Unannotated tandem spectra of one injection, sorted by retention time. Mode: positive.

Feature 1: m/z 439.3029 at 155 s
m/z	Intensität
70.067	10
86.098	9
116.074	9
183.151	85
184.154	6
211.147	100
212.149	9
229.158	29
324.231	6
326.211	18

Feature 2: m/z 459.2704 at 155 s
m/z	Intensität
70.066	5
98.066	7
169.137	15
170.139	5
197.132	14
198.138	5
263.140	100
264.144	8
348.198	4
360.195	62
361.197	21
364.217	11

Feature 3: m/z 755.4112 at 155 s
m/z	Intensität
86.101	10
184.107	7
199.092	6
203.063	7
212.107	61
213.113	10
226.123	7
229.155	100
230.153	10
245.130	6
314.164	7
315.963	6
343.201	7
370.783	7
377.224	6
414.148	7
439.301	12
440.252	56
441.255	22
472.226	6
520.654	6
561.283	7

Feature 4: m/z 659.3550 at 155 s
m/z	Intensität
120.081	23
141.100	17
169.098	19
199.103	18
211.146	13
217.131	20
227.106	70
229.128	12
245.130	13
247.144	13
270.148	11
316.166	33
344.183	100
345.185	39
346.171	12
413.227	10
439.283	12
461.278	12
491.253	26
498.013	10
515.258	15
657.317	20

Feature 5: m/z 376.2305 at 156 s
m/z	Intensität
70.071	11
113.083	7
139.129	6
140.078	5
164.039	5
167.099	7
179.063	12
181.098	7
183.155	10
185.066	6
211.196	5
217.138	14
229.156	100
230.158	17
231.164	6
237.958	8
245.114	5
268.171	8
300.057	5
309.157	11
321.220	6
340.110	6

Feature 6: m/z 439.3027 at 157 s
m/z	Intensität
70.068	7
86.099	14
116.073	10
183.151	98
184.154	8
211.146	100
212.149	11
229.156	24
324.227	7
326.212	19

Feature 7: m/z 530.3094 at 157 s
m/z	Intensität
120.082	9
127.088	12
155.082	18
217.131	14
229.156	100
245.129	5
270.156	4
284.137	4
286.176	14
302.146	4
383.230	16

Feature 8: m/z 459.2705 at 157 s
m/z	Intensität
70.066	8
98.061	10
169.135	48
170.136	5
195.121	4
197.130	29
198.132	4
201.138	5
229.156	5
263.139	100
264.144	19
318.212	8
360.194	84
361.197	23
362.197	6
364.216	6

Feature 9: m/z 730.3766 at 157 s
m/z	Intensität
129.105	7
147.113	9
217.135	23
226.158	16
244.167	100
245.168	16
340.132	12
459.209	4
487.191	4
488.285	15

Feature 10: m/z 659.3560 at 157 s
m/z	Intensität
120.082	11
141.102	13
169.098	10
183.096	8
217.130	13
227.103	49
228.109	5
229.123	19
245.134	6
247.130	5
248.125	6
288.175	5
296.161	5
298.155	7
300.156	6
316.170	9
326.186	9
344.182	100
345.183	26
385.219	5
471.216	9
491.247	7

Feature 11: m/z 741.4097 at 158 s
m/z	Intensität
155.081	43
183.146	23
212.141	14
213.108	19
215.113	16
217.134	19
229.154	22
230.113	78
240.168	21
245.132	18
252.137	35
285.176	15
337.223	24
349.185	14
365.216	99
399.205	17
484.295	36
485.288	26
497.262	14
512.284	100
594.311	24
741.406	65

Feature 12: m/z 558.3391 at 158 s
m/z	Intensität
70.069	5
138.086	5
141.113	5
169.131	7
171.146	7
195.105	9
201.128	8
209.070	6
215.085	5
229.161	5
245.121	8
247.111	6
263.141	82
264.141	15
306.115	5
318.142	7
328.202	5
360.191	100
361.194	19
381.662	5
407.693	5
477.684	5

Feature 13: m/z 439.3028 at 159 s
m/z	Intensität
70.067	19
86.098	11
98.062	7
116.074	11
183.150	94
184.150	15
211.145	100
212.144	10
213.149	5
226.159	4
229.157	35
230.158	9
324.224	4
326.210	22
327.217	4

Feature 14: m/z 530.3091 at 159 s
m/z	Intensität
70.065	5
120.081	5
127.089	16
155.082	29
156.081	5
183.153	7
217.138	11
229.157	100
230.161	17
245.136	7
284.137	5
286.181	8
287.170	4
302.150	5
376.228	8
383.229	13

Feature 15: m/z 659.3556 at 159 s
m/z	Intensität
120.082	7
141.106	9
169.096	23
199.108	15
217.132	7
227.106	23
228.108	4
229.123	16
245.128	9
298.154	4
316.166	17
326.176	5
344.183	100
345.186	18
374.173	7
491.250	18

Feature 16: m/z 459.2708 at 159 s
m/z	Intensität
86.099	7
91.059	6
151.112	5
166.095	6
169.136	17
170.140	5
197.130	17
198.126	6
200.118	6
223.161	6
253.078	6
263.141	100
264.145	18
271.140	6
279.136	5
284.153	6
295.142	7
315.125	6
327.164	6
340.135	7
360.190	50
361.197	10

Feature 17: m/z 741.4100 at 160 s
m/z	Intensität
127.087	10
155.083	21
183.147	34
188.139	10
217.132	18
230.113	100
231.115	13
245.134	26
252.136	15
268.160	8
302.150	10
337.227	40
338.230	9
365.224	52
366.215	9
399.213	11
484.291	64
485.301	19
512.284	67
513.286	15
594.327	16
595.329	11

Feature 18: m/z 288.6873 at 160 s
m/z	Intensität
97.067	9
110.072	100
116.076	6
138.087	9
139.084	7
147.042	8
149.074	7
178.138	46
187.091	5
218.125	6
222.163	5
223.154	31
224.157	5
227.121	5
231.125	6
236.191	10
251.156	25
256.087	6
277.127	8
287.126	4

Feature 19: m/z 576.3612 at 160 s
m/z	Intensität
110.075	23
140.063	12
178.141	25
183.151	36
184.148	12
197.123	11
211.144	76
212.154	11
223.152	100
224.149	14
229.156	24
251.149	71
252.153	21
263.143	33
267.827	11
280.960	11
326.216	26
350.127	13
355.106	12
439.300	13
461.311	17
574.267	12

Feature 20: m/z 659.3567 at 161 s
m/z	Intensität
70.069	7
120.084	8
141.105	20
169.099	25
170.101	5
199.112	24
217.135	8
227.105	37
229.120	14
245.125	13
247.132	9
298.154	7
316.170	8
326.177	5
344.183	100
345.187	9
413.220	6
491.258	7
492.246	4

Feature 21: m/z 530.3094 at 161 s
m/z	Intensität
70.069	7
127.088	14
155.083	31
217.136	15
229.157	100
230.159	9
245.128	4
269.151	5
284.137	6
286.179	12
383.226	8

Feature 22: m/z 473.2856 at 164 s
m/z	Intensität
70.072	9
120.078	12
131.055	6
167.082	6
183.150	6
197.082	6
217.133	25
222.030	7
225.156	6
229.156	100
235.105	7
245.127	12
246.130	17
247.049	11
248.073	6
254.143	5
261.120	9
286.087	8
367.182	7
376.219	9
391.688	7
454.716	5

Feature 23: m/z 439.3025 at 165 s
m/z	Intensität
70.070	14
84.082	6
116.074	9
136.077	12
144.104	6
167.127	8
183.153	65
211.145	92
212.144	19
213.121	6
217.131	8
229.154	100
230.157	16
299.130	6
324.227	6
326.208	74
327.217	7
342.135	6
355.071	7
386.258	8
394.697	6
436.206	7

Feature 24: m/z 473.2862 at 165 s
m/z	Intensität
72.084	5
86.097	6
120.089	5
148.080	4
183.150	6
184.086	5
215.138	7
217.133	21
218.145	9
222.030	4
229.155	100
230.156	11
231.156	9
245.135	6
260.144	4
298.139	4
302.168	4
334.083	5
427.201	6

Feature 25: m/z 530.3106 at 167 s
m/z	Intensität
70.068	8
120.080	6
127.089	24
155.083	28
229.157	100
230.157	19
245.125	5
256.147	4
274.159	4
284.140	10
302.154	6

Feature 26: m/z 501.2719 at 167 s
m/z	Intensität
133.062	8
136.076	9
155.081	40
183.081	8
183.147	37
204.138	21
213.090	45
217.136	26
230.116	100
231.123	11
233.125	20
240.173	16
245.132	11
252.137	28
261.119	14
269.166	10
301.184	7
337.227	40
390.189	8
399.198	9
408.194	9
476.257	11

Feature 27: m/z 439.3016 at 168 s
m/z	Intensität
70.063	10
86.093	8
116.072	9
146.108	9
183.148	100
211.146	77
212.144	9
217.137	8
229.157	84
230.163	12
243.133	11
255.180	8
261.120	8
270.022	10
274.154	8
276.120	9
293.076	9
304.123	8
318.153	8
326.210	43
327.212	13
340.157	8

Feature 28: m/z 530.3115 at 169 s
m/z	Intensität
70.068	5
120.083	7
127.089	30
155.082	32
183.151	5
229.157	100
230.161	10
284.138	4
302.148	8

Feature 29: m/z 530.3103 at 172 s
m/z	Intensität
120.082	6
127.088	24
155.083	28
217.138	8
229.156	100
230.159	14
274.152	7
284.141	6
302.153	4
376.225	4

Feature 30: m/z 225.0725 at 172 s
m/z	Intensität
113.964	6
149.012	6
150.033	7
152.046	9
153.101	9
171.068	9
178.034	20
179.064	100
180.064	31
190.024	10
194.087	5
196.081	8
197.073	8
198.049	6
207.057	47
208.058	5

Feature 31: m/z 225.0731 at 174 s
m/z	Intensität
105.042	5
128.051	7
152.046	19
153.040	9
159.073	7
162.005	7
170.056	7
171.057	8
179.061	100
180.066	6
181.087	8
197.075	5
207.054	30
225.071	13

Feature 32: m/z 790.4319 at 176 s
m/z	Intensität
115.090	6
120.081	19
136.075	11
147.042	6
155.085	14
217.134	10
229.155	93
233.129	29
234.135	8
245.125	17
261.125	29
286.175	40
337.215	10
365.207	6
383.227	100
384.226	25
390.179	7
451.230	6
505.238	11
530.301	17
531.304	9
562.258	7

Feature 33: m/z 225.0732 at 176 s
m/z	Intensität
111.057	6
153.048	13
155.977	5
170.057	6
174.992	5
179.061	100
180.062	35
181.076	8
197.077	5
207.053	39
208.058	5
212.067	5
214.058	5

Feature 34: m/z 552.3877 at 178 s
m/z	Intensität
86.096	6
183.151	36
211.148	55
212.140	12
227.207	5
229.154	100
230.163	23
244.123	5
306.221	8
324.229	12
332.651	5
339.134	6
342.122	5
348.126	8
366.157	6
389.282	6
426.212	6
440.315	6
455.137	7
461.907	6
535.239	5
552.383	6

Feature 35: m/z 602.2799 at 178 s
m/z	Intensität
70.069	27
116.069	15
175.127	12
217.136	100
219.142	14
223.085	10
230.118	12
243.091	10
244.106	13
245.125	31
258.111	7
260.122	10
263.133	24
283.101	13
312.144	9
317.187	7
328.121	7
340.136	24
372.847	10
398.148	9
400.084	8
410.155	13

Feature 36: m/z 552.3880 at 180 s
m/z	Intensität
70.066	6
126.025	5
133.069	6
147.077	5
151.991	5
183.150	29
211.145	34
212.153	6
213.080	5
229.156	100
230.157	21
258.029	5
302.114	5
306.227	15
308.227	9
320.180	6
320.910	6
326.207	7
375.140	7
398.708	7
420.155	5
441.266	6

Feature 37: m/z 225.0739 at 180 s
m/z	Intensität
73.050	4
102.046	6
128.047	4
131.040	6
152.054	8
154.057	4
169.081	8
171.055	7
178.039	6
179.060	100
180.066	21
181.080	15
182.086	4
194.095	4
195.056	5
197.071	16
198.067	4
206.086	5
207.056	33
208.055	8
225.070	13

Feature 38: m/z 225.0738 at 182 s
m/z	Intensität
179.062	100
180.066	11
181.077	13
207.057	24

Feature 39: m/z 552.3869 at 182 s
m/z	Intensität
70.068	17
87.101	9
116.074	12
148.064	8
159.081	9
169.139	8
183.152	14
211.142	40
212.148	9
229.154	100
230.122	10
239.227	9
267.221	8
285.121	8
319.678	11
321.115	8
324.224	8
335.202	9
342.216	8
409.238	11
457.479	10
475.679	11

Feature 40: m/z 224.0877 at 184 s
m/z	Intensität
152.052	10
153.047	7
179.062	100
180.065	13
181.079	8
197.079	5
207.055	38
208.060	4

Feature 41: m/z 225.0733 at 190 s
m/z	Intensität
152.048	7
153.049	5
178.029	5
179.061	100
180.067	18
181.075	5
197.077	7
207.055	33

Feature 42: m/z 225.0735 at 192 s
m/z	Intensität
102.032	4
120.060	6
129.041	5
152.047	6
153.044	8
178.036	9
179.061	100
180.066	51
181.091	6
189.023	4
197.071	22
205.089	5
207.056	30
208.059	27
209.060	8

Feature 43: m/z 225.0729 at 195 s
m/z	Intensität
152.054	8
170.061	4
171.054	8
179.062	100
180.064	19
197.075	9
207.056	16
208.058	4

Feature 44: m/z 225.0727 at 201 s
m/z	Intensität
152.050	8
170.063	5
171.060	4
179.061	100
180.065	14
197.073	8
207.058	28
208.062	4

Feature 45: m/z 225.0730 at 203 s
m/z	Intensität
170.062	8
179.061	100
180.067	23
197.070	10
207.056	37
208.059	5

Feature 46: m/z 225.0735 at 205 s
m/z	Intensität
152.051	5
153.050	4
179.062	100
180.067	15
197.072	6
207.057	27

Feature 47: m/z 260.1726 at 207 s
m/z	Intensität
117.040	10
146.054	22
147.063	24
158.056	11
159.068	100
160.069	13
162.056	18
163.068	13
172.074	23
173.083	17
175.066	91
176.073	28
184.078	26
186.099	43
187.095	19
188.076	12
198.093	19
199.100	25
200.095	11
214.133	10
243.158	10
258.152	12

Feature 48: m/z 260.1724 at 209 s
m/z	Intensität
103.059	9
118.063	9
131.076	8
146.059	18
147.069	23
151.081	9
158.059	26
159.066	100
160.074	16
162.060	16
172.077	38
173.083	8
175.063	96
176.063	10
184.075	23
185.077	8
186.087	19
187.096	10
188.071	31
190.094	8
211.094	11
242.076	8

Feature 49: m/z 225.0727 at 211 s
m/z	Intensität
152.052	7
171.047	4
179.063	100
180.067	43
181.069	9
197.070	8
207.055	45
208.062	7
212.063	12
225.069	13

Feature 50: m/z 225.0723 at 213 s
m/z	Intensität
93.009	4
134.063	5
152.053	7
153.049	5
154.060	5
170.061	8
171.065	4
179.062	98
179.208	5
180.000	5
180.068	100
181.069	17
183.050	5
184.064	14
207.054	23
212.059	17

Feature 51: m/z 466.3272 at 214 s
m/z	Intensität
137.098	12
156.072	13
158.079	15
159.113	22
161.129	17
173.126	13
175.143	16
185.134	18
198.123	18
199.148	25
201.161	29
209.133	31
211.149	39
213.169	24
225.165	18
227.149	33
319.238	18
337.256	74
338.252	36
356.669	13
412.285	100
413.301	26

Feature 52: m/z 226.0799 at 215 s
m/z	Intensität
98.972	6
99.970	4
101.949	5
117.980	4
152.050	5
153.047	10
154.057	5
155.047	7
159.065	4
171.067	8
172.053	5
179.061	70
180.069	100
181.076	18
184.074	11
197.080	4
207.057	19
212.052	15

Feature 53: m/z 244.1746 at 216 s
m/z	Intensität
97.992	7
121.052	6
130.064	8
133.047	7
146.062	8
158.068	9
159.068	78
160.075	8
162.075	12
168.080	7
172.087	11
173.082	6
175.068	9
176.073	6
184.073	12
185.083	16
186.090	22
187.104	9
242.153	17
244.172	100

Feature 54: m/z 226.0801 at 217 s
m/z	Intensität
99.932	5
152.050	8
153.062	5
154.069	8
179.061	80
180.070	100
181.073	15
182.069	4
207.058	16
208.061	8
212.062	15
213.064	5

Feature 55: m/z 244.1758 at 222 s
m/z	Intensität
133.106	4
147.055	3
154.073	5
158.062	4
159.070	57
160.070	17
170.145	3
171.069	5
172.080	19
173.087	10
175.066	5
183.069	5
184.079	19
185.078	8
186.069	7
190.121	4
198.090	4
199.101	4
202.089	4
242.160	12
244.173	100

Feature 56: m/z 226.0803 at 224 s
m/z	Intensität
179.062	47
180.069	100
181.074	24
184.069	7
208.063	9
212.062	11

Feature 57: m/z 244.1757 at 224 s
m/z	Intensität
131.077	9
145.055	12
146.055	10
148.080	10
158.062	10
159.070	100
160.074	38
165.955	10
172.074	59
173.085	31
175.064	10
183.068	16
184.080	67
185.084	12
186.084	9
187.053	13
197.118	14
242.157	44

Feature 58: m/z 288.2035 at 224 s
m/z	Intensität
118.063	5
140.055	5
156.097	6
158.058	6
159.070	35
162.939	5
168.085	5
170.061	5
173.082	5
175.063	7
184.079	5
185.083	5
195.983	5
198.093	8
200.078	6
203.021	5
214.125	7
219.181	4
258.931	4
270.187	100
271.192	17
286.183	6

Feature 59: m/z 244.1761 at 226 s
m/z	Intensität
95.068	7
130.064	5
134.995	7
157.054	4
158.058	6
159.067	100
160.073	26
161.081	5
168.080	8
172.077	21
173.072	5
174.091	5
175.065	15
184.078	30
185.079	13
186.087	4
188.086	5
197.100	5
199.082	5
242.154	15

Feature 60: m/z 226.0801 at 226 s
m/z	Intensität
95.112	7
152.049	7
153.061	5
154.060	7
156.057	5
178.049	4
179.063	62
180.068	100
181.074	35
184.067	6
195.109	7
197.069	6
198.076	5
198.992	4
207.057	6
212.061	9
213.061	7

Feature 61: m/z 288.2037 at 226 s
m/z	Intensität
102.975	8
105.068	9
158.054	9
159.070	40
160.068	11
161.016	10
163.045	15
173.083	20
175.093	8
176.073	7
184.078	8
185.085	13
188.073	21
198.089	21
216.978	9
238.913	11
240.146	7
244.133	8
269.174	7
270.184	100
271.188	15
286.177	13

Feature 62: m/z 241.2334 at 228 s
m/z	Intensität
130.062	18
159.070	71
168.080	27
169.082	7
172.079	51
173.080	11
175.059	15
184.077	58
185.085	100
186.090	48
198.094	8
199.091	11
209.126	7
226.161	11

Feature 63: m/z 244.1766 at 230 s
m/z	Intensität
144.043	5
158.059	4
159.070	100
160.074	22
168.079	7
172.075	28
173.083	7
174.089	6
184.076	22
185.083	13
186.087	6
242.155	37

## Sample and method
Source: Pseudomonas aeruginosa
Mass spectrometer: microTOF LC
Preparation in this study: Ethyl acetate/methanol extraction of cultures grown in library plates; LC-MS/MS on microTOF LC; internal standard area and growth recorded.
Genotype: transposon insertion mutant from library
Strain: PA14
Extract: ethyl acetate/methanol
Data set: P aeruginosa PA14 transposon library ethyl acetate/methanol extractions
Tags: proteomics
MassIVE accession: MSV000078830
